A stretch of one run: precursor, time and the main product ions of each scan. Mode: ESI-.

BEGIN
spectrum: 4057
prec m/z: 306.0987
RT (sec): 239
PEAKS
226.107	2420
164.069	9999
154.001	2420
147.046	4841
103.056	2420
100.040	1210
96.959	1210
79.955	1210
78.921	1210
61.987	6049
END

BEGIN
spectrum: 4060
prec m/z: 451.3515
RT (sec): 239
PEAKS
377.168	2500
230.001	2500
225.060	2500
167.045	2500
165.912	2500
164.069	2500
142.052	5000
123.984	2500
122.977	9999
41.999	5000
END

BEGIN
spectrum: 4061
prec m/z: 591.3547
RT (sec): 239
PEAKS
519.270	9999
451.313	1644
427.132	1644
388.175	1644
369.219	2466
201.017	822
182.040	822
138.970	822
122.972	4108
61.988	822
END

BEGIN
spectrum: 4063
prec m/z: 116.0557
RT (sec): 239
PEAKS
116.053	5000
99.927	4284
59.012	5000
44.015	4284
42.008	9999
40.020	4284
END

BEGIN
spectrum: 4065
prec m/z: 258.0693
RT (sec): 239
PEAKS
179.981	5000
112.021	4285
100.038	9999
86.068	4285
83.956	4285
81.038	4285
80.913	4285
75.009	4285
61.990	9999
59.015	9999
END

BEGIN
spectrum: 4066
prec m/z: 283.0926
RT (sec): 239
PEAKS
61.989	9999
END

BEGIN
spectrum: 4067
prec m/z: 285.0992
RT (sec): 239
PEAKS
283.263	435
225.165	1786
203.081	652
157.078	435
142.067	435
116.052	435
83.049	652
63.993	870
61.988	5112
59.014	9999
END

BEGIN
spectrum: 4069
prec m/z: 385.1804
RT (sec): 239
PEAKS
301.053	1428
164.071	9999
147.041	2856
103.055	714
100.041	1428
98.023	714
89.020	714
83.013	714
61.987	1428
59.016	2142
END

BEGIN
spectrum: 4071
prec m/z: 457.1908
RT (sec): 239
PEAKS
61.989	9999
END

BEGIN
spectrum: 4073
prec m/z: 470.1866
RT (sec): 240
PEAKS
462.248	9999
312.205	6537
306.092	1634
249.089	1634
246.071	1634
244.027	1634
164.074	1634
151.996	1634
122.980	1634
61.990	6537
END

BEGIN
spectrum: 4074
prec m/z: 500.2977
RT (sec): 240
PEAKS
462.251	1728
456.243	9999
414.217	864
371.180	864
299.147	864
246.007	864
200.098	1728
118.053	864
100.023	864
61.992	1728
END

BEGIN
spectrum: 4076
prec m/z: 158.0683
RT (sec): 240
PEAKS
156.046	8568
130.070	9999
129.061	8568
128.060	9999
112.043	8568
98.029	8568
68.017	8568
61.992	9999
59.014	8568
END

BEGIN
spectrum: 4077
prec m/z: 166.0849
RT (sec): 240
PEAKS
105.067	9999
80.960	9999
78.968	8568
74.017	8568
72.010	8568
68.027	8568
65.961	9999
63.940	9999
59.970	8568
41.998	8568
END

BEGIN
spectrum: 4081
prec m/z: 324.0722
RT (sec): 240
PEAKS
169.982	1765
164.078	882
125.979	882
103.001	2646
79.959	756
78.917	882
75.011	756
61.988	9999
59.016	882
42.998	756
END

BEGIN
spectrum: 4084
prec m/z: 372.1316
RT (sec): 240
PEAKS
294.211	604
272.161	604
263.904	604
122.977	1208
121.030	604
89.016	604
63.994	518
61.988	9999
60.015	604
59.012	1208
END

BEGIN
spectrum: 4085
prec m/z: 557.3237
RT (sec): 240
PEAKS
527.291	5000
513.258	5000
483.217	5000
430.969	9999
146.961	4284
122.978	4284
116.924	4284
89.030	4284
88.040	4284
61.988	9999
END

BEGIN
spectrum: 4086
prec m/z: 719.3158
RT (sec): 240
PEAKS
675.285	9999
639.271	9999
557.290	9999
266.905	9999
231.966	8571
208.031	8571
191.021	8571
190.069	8571
164.069	8571
122.972	9999
END

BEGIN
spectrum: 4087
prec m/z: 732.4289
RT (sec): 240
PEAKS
719.283	9999
669.400	9999
337.091	4284
323.135	4284
311.143	4284
280.129	4284
169.057	4284
164.071	4284
78.952	4284
61.992	4284
END

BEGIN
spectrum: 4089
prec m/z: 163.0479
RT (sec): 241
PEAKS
119.013	8568
95.012	8568
91.018	8568
80.048	8568
75.010	9999
72.993	8568
71.016	8568
69.004	8568
60.975	8568
45.002	8568
END

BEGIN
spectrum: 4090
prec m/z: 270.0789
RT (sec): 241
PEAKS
166.008	9999
125.017	9999
124.007	9999
109.026	9999
108.048	9999
100.081	9999
95.052	9999
81.037	9999
61.991	9999
41.998	9999
END

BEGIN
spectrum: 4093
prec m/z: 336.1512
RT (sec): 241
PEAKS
180.065	5000
103.023	4284
93.034	4284
91.052	4284
87.007	4284
82.029	4284
80.966	4284
78.931	4284
61.993	9999
59.018	4284
END

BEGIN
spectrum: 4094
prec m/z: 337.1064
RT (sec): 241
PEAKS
274.086	1587
251.036	529
206.140	529
122.974	1587
116.037	1058
89.022	1058
61.988	9999
59.015	1058
44.012	453
41.999	453
END

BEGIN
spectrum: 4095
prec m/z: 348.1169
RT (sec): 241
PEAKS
200.058	3545
189.059	1772
187.045	1772
183.027	1772
126.902	9999
107.047	1518
85.007	1772
80.962	1772
61.989	3545
59.018	1772
END

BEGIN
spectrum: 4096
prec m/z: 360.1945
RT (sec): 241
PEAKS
274.079	9999
226.117	9999
217.012	9999
184.112	5000
137.991	5000
130.089	9999
128.033	9999
122.972	9999
95.025	9999
61.989	9999
END

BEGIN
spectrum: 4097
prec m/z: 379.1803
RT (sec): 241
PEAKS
283.254	9999
216.997	5000
158.045	9999
125.063	5000
122.977	5000
116.933	5000
113.982	5000
86.037	5000
61.991	9999
59.013	9999
END

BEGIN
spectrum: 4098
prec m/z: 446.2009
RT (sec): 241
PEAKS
283.133	3344
257.113	7609
251.105	4800
224.097	3344
192.064	3344
133.055	3344
132.065	5077
126.055	9999
87.009	2509
71.011	3344
END

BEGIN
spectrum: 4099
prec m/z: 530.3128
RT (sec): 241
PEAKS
468.235	1783
446.180	2676
225.087	892
171.004	2676
168.066	892
164.042	892
152.038	892
133.046	892
126.055	892
61.990	9999
END

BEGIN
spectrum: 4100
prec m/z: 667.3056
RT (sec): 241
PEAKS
607.242	3332
585.101	3332
530.234	3332
446.172	9999
224.015	2856
218.005	2856
174.078	2856
150.062	2856
122.972	2856
61.987	2856
END

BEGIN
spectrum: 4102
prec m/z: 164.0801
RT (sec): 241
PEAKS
147.048	2678
119.052	1339
118.060	669
103.055	9999
91.059	669
77.045	1339
72.010	2678
66.009	669
63.970	574
42.001	574
END

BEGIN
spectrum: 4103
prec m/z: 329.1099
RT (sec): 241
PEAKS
269.220	6664
146.046	9999
141.018	3332
83.049	2856
80.916	3332
78.916	2856
72.994	2856
72.002	2856
68.051	2856
61.991	6664
END

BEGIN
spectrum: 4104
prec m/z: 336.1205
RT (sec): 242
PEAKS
257.920	5000
180.063	5000
111.056	4284
99.081	4284
95.958	4284
93.042	4284
78.917	4284
72.999	4284
70.985	4284
61.992	9999
END

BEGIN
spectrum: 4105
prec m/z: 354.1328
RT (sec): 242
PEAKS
115.006	1243
103.043	532
102.056	532
95.976	532
89.020	532
72.021	532
68.019	532
61.989	9999
46.916	532
45.999	532
END

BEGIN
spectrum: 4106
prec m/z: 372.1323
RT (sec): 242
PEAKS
263.897	1071
150.969	1071
122.980	1071
108.081	918
96.013	918
94.982	918
78.916	918
61.989	9999
59.016	918
45.994	918
END

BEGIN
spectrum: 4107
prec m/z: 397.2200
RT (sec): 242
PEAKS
217.008	579
171.004	9999
96.973	386
78.958	4082
END

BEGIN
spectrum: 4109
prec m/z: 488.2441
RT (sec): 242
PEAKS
267.061	5000
154.074	5000
122.975	9999
94.982	4284
94.033	4284
85.031	5000
79.956	4284
75.007	4284
61.988	9999
42.000	4284
END

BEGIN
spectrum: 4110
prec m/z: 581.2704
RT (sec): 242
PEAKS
488.315	9999
184.040	4284
168.918	4284
167.109	4284
163.037	4284
140.987	4284
122.974	4284
99.043	4284
81.045	4284
59.013	4284
END

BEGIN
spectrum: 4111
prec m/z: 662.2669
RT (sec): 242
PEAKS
631.192	4409
618.301	1102
605.211	9999
588.171	5512
581.205	1102
563.181	3308
513.308	1102
178.063	1102
114.017	945
61.988	945
END

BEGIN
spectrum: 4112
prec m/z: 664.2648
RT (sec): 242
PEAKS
662.249	2500
633.170	2500
620.242	2500
607.207	9999
605.214	5000
590.184	9999
588.168	5000
565.184	2500
455.997	2500
122.972	2500
END

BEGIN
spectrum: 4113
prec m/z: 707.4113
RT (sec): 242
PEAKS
705.166	3998
425.275	9999
END

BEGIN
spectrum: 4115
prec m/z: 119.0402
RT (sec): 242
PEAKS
59.015	9999
END

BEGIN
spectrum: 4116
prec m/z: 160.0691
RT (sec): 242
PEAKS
118.938	911
61.988	911
59.014	9999
END

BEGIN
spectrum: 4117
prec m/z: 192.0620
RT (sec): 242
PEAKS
148.041	8568
146.024	9999
120.046	9999
119.050	8568
94.030	9999
92.016	8568
85.027	8568
60.991	8568
59.014	9999
END

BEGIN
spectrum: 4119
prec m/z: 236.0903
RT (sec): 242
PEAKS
192.058	9999
191.046	6000
190.034	6000
162.041	6000
150.029	6000
147.032	7997
122.033	3999
119.033	3999
61.990	7997
41.017	1999
END

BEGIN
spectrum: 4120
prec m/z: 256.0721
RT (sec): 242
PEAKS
122.977	3332
101.022	3332
100.044	3332
89.021	6664
83.014	3332
71.014	6664
61.988	3332
59.014	9999
58.027	3332
41.999	6664
END

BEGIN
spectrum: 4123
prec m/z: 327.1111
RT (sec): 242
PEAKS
184.979	2500
167.020	2500
164.051	2500
146.044	9999
130.088	5000
127.041	5000
87.024	2500
86.022	2500
83.054	5000
61.990	2500
END

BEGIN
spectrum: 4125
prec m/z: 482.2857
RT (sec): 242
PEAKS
464.184	3332
446.187	6664
420.288	3332
408.145	3332
261.024	3332
240.133	6664
221.101	3332
122.980	3332
74.022	2856
61.987	9999
END

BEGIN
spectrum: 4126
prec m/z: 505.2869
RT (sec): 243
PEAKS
482.266	1999
442.259	1999
223.030	1999
122.977	3999
114.064	1714
112.956	1714
105.016	1714
79.961	1714
61.986	9999
45.997	1714
END

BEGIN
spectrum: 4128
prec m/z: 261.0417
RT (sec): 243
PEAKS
181.070	419
163.055	419
119.036	419
98.954	419
96.962	9999
79.961	419
73.026	419
71.017	419
59.011	419
53.043	359
END

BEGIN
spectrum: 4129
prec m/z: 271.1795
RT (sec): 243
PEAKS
253.180	3332
199.185	3332
126.900	3332
96.959	6664
83.051	9999
61.988	3332
59.012	3332
45.003	3332
44.014	2856
41.998	3332
END

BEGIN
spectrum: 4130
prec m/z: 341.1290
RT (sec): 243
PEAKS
201.083	9999
157.061	9999
139.051	3332
130.085	3332
119.972	3332
118.918	3332
116.927	3332
80.917	3332
61.989	9999
59.014	3332
END

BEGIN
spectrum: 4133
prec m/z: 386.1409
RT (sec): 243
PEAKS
170.074	2500
165.070	2500
164.033	2500
148.031	2500
100.039	2142
87.000	2142
79.961	2142
73.005	2142
61.986	9999
59.013	2142
END

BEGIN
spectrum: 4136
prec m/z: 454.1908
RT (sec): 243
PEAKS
290.114	3823
248.125	532
246.089	1595
188.092	2658
186.089	532
169.011	532
156.057	532
144.067	1595
100.039	1063
61.988	9999
END

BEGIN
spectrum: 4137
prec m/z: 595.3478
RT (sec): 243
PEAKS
515.300	5000
454.297	9999
357.075	9999
261.026	5000
142.047	4283
126.900	4283
111.082	4283
100.036	5000
96.966	4283
61.989	5000
END

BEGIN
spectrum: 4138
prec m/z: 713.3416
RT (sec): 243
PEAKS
653.250	3334
621.243	6668
595.302	9999
485.283	3334
306.978	3334
261.015	3334
171.004	6668
152.998	2856
122.974	2856
61.987	2856
END

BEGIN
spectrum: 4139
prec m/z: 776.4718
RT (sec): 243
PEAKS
713.276	9999
449.139	2142
442.203	2142
408.147	2142
401.742	2142
378.050	2142
201.029	2142
141.019	2142
79.955	2142
59.013	2142
END

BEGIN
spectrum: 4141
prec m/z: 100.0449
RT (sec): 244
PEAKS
83.932	8568
59.014	8568
44.998	8568
42.000	9999
END

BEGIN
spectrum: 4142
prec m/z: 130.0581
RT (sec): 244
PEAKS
88.044	9999
87.862	2856
84.082	6664
82.067	6664
68.051	3332
66.039	3332
44.994	3332
END

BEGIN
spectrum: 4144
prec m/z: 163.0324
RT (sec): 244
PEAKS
135.045	8568
93.035	8568
92.024	8568
91.016	9999
89.041	8568
75.010	9999
68.013	8568
61.990	8568
59.018	9999
50.005	8568
END

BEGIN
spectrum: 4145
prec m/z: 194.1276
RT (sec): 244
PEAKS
124.006	4284
109.002	4284
108.043	9999
107.034	4284
81.950	4284
80.965	4284
79.956	4284
72.991	4284
60.016	4284
42.001	4284
END

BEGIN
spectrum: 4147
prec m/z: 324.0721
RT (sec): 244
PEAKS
209.125	1066
192.046	1066
186.985	1066
162.994	3198
154.044	1066
138.987	1066
103.006	9999
80.959	1066
61.988	2132
59.016	1066
END

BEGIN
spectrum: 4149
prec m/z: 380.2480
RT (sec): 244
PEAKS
223.166	3332
188.115	3332
159.002	9999
154.060	9999
130.086	3332
122.969	3332
116.930	6664
100.041	6664
79.956	3332
61.987	6664
END

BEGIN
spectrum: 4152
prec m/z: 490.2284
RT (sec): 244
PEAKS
452.338	5000
430.024	5000
427.286	5000
370.141	5000
340.033	5000
301.134	5000
266.020	5000
132.062	5000
87.009	5000
79.955	9999
END

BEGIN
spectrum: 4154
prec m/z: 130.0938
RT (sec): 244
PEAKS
130.093	9999
113.066	1300
97.927	1300
88.047	3032
84.084	1300
82.065	1516
72.020	1300
66.034	4548
59.018	1300
45.001	1516
END

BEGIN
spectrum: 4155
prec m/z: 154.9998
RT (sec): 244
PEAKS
76.969	487
59.014	9999
57.975	603
END

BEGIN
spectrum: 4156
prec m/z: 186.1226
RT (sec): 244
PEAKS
142.125	9999
114.008	5000
100.078	4284
84.047	4284
76.968	5000
66.011	4284
63.992	4284
59.015	5000
58.031	4284
55.030	4284
END

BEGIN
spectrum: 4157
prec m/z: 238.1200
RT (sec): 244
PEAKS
159.959	9999
124.011	4284
115.156	4284
114.026	4284
109.021	4284
99.028	4284
81.952	4284
69.032	4284
65.997	4284
40.023	4284
END

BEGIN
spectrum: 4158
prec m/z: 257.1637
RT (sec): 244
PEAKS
132.981	9999
112.012	5000
101.046	5000
100.041	5000
98.023	5000
96.959	5000
83.047	5000
81.036	5000
61.990	5000
59.018	5000
END

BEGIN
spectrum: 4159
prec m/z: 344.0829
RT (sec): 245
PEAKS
122.975	9999
94.979	879
79.956	1644
END

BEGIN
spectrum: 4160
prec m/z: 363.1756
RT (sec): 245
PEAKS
319.116	1576
185.084	1576
140.984	1576
122.978	9999
98.023	7089
79.960	1576
78.957	788
70.033	788
68.013	788
59.011	788
END

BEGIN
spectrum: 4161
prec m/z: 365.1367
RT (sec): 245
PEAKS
283.088	3999
201.027	3999
150.040	3999
144.028	9999
126.014	6000
124.004	1999
98.023	1999
82.029	6000
61.990	1999
59.012	1999
END

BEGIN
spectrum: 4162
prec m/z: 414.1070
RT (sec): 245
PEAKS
378.162	5000
318.088	5000
283.086	9999
272.094	5000
262.028	5000
193.027	9999
151.045	9999
150.035	5000
126.014	5000
59.014	9999
END

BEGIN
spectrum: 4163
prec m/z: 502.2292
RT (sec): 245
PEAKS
442.318	6664
289.080	3332
281.120	6664
237.075	3332
171.012	6664
145.056	3332
130.090	3332
119.038	3332
78.962	3332
61.990	9999
END

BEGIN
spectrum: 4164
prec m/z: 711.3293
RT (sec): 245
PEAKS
591.041	1602
557.267	1602
539.259	1602
490.205	1602
483.251	8011
381.026	1602
184.019	1602
171.003	9999
153.003	3205
78.961	1373
END

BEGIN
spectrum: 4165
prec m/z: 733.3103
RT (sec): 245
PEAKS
711.296	9999
673.304	3332
483.232	3332
326.001	3332
271.121	2856
251.116	2856
243.038	2856
184.042	2856
183.004	3332
153.000	2856
END

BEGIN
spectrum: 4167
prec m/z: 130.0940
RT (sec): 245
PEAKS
130.091	9999
113.063	1305
88.039	1305
82.069	1305
72.011	1305
68.057	1118
66.031	1305
58.028	1118
45.002	3913
41.999	1305
END

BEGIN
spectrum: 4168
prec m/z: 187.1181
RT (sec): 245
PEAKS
143.124	6664
130.085	3332
126.091	6664
115.089	6664
88.043	9999
74.026	9999
65.995	3332
59.018	3332
44.997	3332
41.999	2856
END

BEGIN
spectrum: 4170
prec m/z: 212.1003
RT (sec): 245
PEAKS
182.040	437
164.035	437
150.028	873
141.005	437
130.088	9999
124.009	873
80.967	873
79.961	873
63.963	374
59.012	1310
END

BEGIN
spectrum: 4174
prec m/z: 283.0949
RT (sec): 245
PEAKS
61.989	9999
END

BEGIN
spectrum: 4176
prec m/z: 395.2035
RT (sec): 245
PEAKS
171.006	9999
152.994	399
130.085	399
78.959	5942
61.989	399
59.014	598
END

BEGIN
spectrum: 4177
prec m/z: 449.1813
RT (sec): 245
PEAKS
348.114	9999
247.062	6308
228.068	1295
217.051	1726
187.043	1295
171.004	1295
145.033	1726
142.055	1726
83.015	863
61.988	863
END

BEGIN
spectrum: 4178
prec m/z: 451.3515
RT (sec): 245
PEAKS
433.320	9999
348.140	9999
282.089	9999
249.067	9999
247.066	9999
170.045	9999
150.040	9999
142.047	9999
100.037	9999
79.959	5000
END

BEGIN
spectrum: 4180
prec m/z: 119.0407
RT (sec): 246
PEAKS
59.016	9999
END

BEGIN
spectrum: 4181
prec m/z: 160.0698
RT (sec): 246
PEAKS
89.013	528
72.991	528
61.172	528
60.416	528
59.012	9999
END

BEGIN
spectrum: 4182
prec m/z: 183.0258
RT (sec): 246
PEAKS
140.007	303
113.003	505
112.011	303
97.006	2585
69.007	505
41.999	9999
END

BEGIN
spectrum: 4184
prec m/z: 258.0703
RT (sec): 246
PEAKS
198.994	9999
180.983	3332
138.972	6664
119.036	3332
100.040	6664
89.029	3332
82.064	2856
72.007	2856
70.030	2856
59.014	9999
END

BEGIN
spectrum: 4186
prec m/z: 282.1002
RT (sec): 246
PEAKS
150.043	9999
133.015	1653
108.019	701
END

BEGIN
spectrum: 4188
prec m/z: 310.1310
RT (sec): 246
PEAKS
101.021	492
89.024	9999
61.989	2717
43.019	492
END

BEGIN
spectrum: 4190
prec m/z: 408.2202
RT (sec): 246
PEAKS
187.110	9999
143.124	739
130.086	1109
126.094	370
124.006	370
100.051	370
79.960	370
74.024	739
61.987	739
59.015	370
END

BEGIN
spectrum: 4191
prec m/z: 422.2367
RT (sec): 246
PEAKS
282.087	307
201.121	9999
187.110	307
157.140	614
139.018	307
130.086	307
END

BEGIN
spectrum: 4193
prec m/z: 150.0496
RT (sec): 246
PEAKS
133.013	1088
108.021	933
90.009	933
80.028	933
78.964	1088
66.009	933
63.947	933
61.990	2176
56.980	933
41.999	9999
END

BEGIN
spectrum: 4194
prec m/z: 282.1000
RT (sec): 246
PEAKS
150.041	9999
133.015	1420
108.019	638
END

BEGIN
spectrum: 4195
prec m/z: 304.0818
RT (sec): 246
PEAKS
282.091	517
172.024	775
150.041	9999
133.013	2939
124.007	517
108.019	1291
107.034	775
61.988	775
END

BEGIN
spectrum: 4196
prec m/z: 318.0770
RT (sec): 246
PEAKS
282.081	3432
178.047	755
152.992	377
150.881	377
150.045	9999
133.018	755
115.014	377
94.985	377
78.955	377
61.987	377
END

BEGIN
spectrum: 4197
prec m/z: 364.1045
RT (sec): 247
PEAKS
304.071	774
282.084	5410
172.020	387
156.993	387
150.041	9999
142.981	387
133.015	1161
124.978	387
107.030	387
99.013	387
END

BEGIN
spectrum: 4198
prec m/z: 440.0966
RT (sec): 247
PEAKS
380.052	6840
282.079	4096
248.012	9999
219.097	848
150.041	5620
142.046	848
133.020	424
122.975	424
79.955	424
61.989	848
END

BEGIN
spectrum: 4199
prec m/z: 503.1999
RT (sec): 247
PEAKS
380.052	340
282.084	9999
248.008	340
150.038	2342
61.989	510
END

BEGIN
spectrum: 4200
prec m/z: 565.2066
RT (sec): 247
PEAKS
282.081	9999
150.041	1648
END

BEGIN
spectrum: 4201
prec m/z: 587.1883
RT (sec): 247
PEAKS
527.164	371
505.085	371
455.117	371
366.085	371
304.061	743
282.088	9999
281.220	371
150.050	371
134.869	743
61.986	371
END

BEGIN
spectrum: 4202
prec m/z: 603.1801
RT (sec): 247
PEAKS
587.152	1920
497.239	960
364.079	480
320.057	3440
319.052	480
284.079	480
283.090	480
282.084	9999
150.039	480
122.972	480
END

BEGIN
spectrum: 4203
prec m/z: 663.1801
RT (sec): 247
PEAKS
603.117	9999
446.052	480
435.255	480
380.049	3908
320.057	480
283.088	480
282.084	480
170.999	960
152.990	480
78.960	960
END

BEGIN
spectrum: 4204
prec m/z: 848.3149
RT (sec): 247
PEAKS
848.304	591
788.134	591
663.218	591
606.223	1182
603.089	1772
565.193	5258
282.084	9999
200.048	506
155.041	506
150.045	591
END

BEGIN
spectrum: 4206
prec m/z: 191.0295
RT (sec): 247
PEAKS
131.082	9999
130.020	8568
110.029	9999
102.995	8568
99.009	8568
85.031	9999
75.010	9999
71.012	9999
59.017	9999
55.023	9999
END

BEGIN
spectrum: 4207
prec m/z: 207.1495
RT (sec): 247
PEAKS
192.110	3332
144.047	9999
133.984	2856
131.032	2856
101.032	3332
99.005	2856
95.012	2856
87.008	2856
75.011	2856
59.013	6664
END

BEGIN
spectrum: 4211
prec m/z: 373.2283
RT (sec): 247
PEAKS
299.205	1717
152.000	9999
150.039	1717
103.055	1717
96.957	859
79.960	1717
78.920	859
74.019	859
66.008	859
59.012	1717
END

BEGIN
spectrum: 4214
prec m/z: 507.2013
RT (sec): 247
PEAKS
477.171	9999
459.135	3332
447.148	6664
446.204	3332
365.080	6664
283.083	3332
282.095	3332
224.072	3332
122.972	3332
61.992	3332
END

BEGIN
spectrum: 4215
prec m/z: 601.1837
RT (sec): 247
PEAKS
557.243	591
540.910	591
398.195	591
318.067	2956
282.079	9999
206.021	591
130.094	507
124.010	507
95.016	507
61.990	507
END

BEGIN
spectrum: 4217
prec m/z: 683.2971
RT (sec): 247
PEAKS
647.282	5000
620.227	5000
462.039	9999
455.222	9999
340.012	5000
191.060	4284
171.013	4284
152.987	5000
150.038	4284
124.975	4284
END

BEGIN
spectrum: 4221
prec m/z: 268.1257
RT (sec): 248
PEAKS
192.029	9999
130.091	9999
106.980	8568
96.966	8568
79.955	9999
71.052	8568
61.990	9999
59.014	8568
44.999	8568
42.001	9999
END

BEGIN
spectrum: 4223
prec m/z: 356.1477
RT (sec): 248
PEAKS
290.137	387
102.017	387
61.989	9999
END

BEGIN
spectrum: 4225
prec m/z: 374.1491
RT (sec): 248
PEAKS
300.200	3332
153.003	3332
152.003	3332
119.050	3332
114.053	3332
96.951	3332
71.016	2856
69.001	2856
61.990	9999
61.019	2856
END

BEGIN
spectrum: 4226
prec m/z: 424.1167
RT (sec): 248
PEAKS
364.069	9999
282.096	5000
260.110	7499
232.032	7499
203.009	2500
155.014	2500
150.035	2500
131.030	2500
108.019	2500
97.006	2500
END

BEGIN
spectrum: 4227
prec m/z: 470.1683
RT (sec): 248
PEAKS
265.060	1803
221.013	901
203.011	9999
183.072	901
171.107	901
154.060	1803
146.076	901
139.020	901
95.976	2705
80.965	901
END

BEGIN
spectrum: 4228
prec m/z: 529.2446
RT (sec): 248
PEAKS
511.168	5000
455.193	5000
447.060	5000
382.913	9999
365.078	5000
283.088	9999
282.077	5000
133.997	5000
80.967	4284
61.987	9999
END

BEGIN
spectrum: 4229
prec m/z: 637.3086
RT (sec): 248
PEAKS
483.263	6666
450.161	3333
424.024	3333
409.238	3333
381.029	3333
203.015	3333
183.019	3333
171.008	9999
152.994	6666
78.959	3333
END

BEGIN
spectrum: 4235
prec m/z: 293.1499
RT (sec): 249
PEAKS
236.104	6664
221.151	6664
220.151	9999
192.110	3332
139.010	3332
104.033	3332
100.038	6664
80.914	3332
71.011	3332
61.989	6664
END

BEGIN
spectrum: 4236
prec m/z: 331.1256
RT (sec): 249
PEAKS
263.124	9999
221.155	9999
219.100	9999
171.065	5000
142.055	5000
138.024	5000
116.009	5000
114.055	5000
105.020	9999
61.991	5000
END

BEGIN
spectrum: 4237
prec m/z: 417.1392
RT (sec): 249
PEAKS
373.199	730
196.028	9999
166.017	1460
136.012	365
124.007	1460
122.977	1825
103.058	365
80.962	365
79.956	365
61.989	730
END

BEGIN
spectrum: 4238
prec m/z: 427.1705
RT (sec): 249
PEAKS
196.028	6664
186.077	6664
165.015	3332
150.031	3332
143.117	3332
142.050	9999
135.029	6664
100.043	9999
61.987	9999
59.016	3332
END

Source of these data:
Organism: Haliotis discus hannai
Acquired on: ABI Sciex 5600 TripleTOF
Method: negative ion mode, HILIC
Material: hepatopancreas
Acclimation: 30 °C for 62 days
Treatment: 31 °C acute heat for 3 hours
Run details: heat exposure: group H exposure to 31°C for 3hours; chromatography: HILIC; Acquity UPLC BEH Amide (100 x 2.1mm, 1.7µm)
Data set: Metabolomics Adaptation of Juvenile Pacific Abalone Haliotis discus hannai to Heat Stress
Accession: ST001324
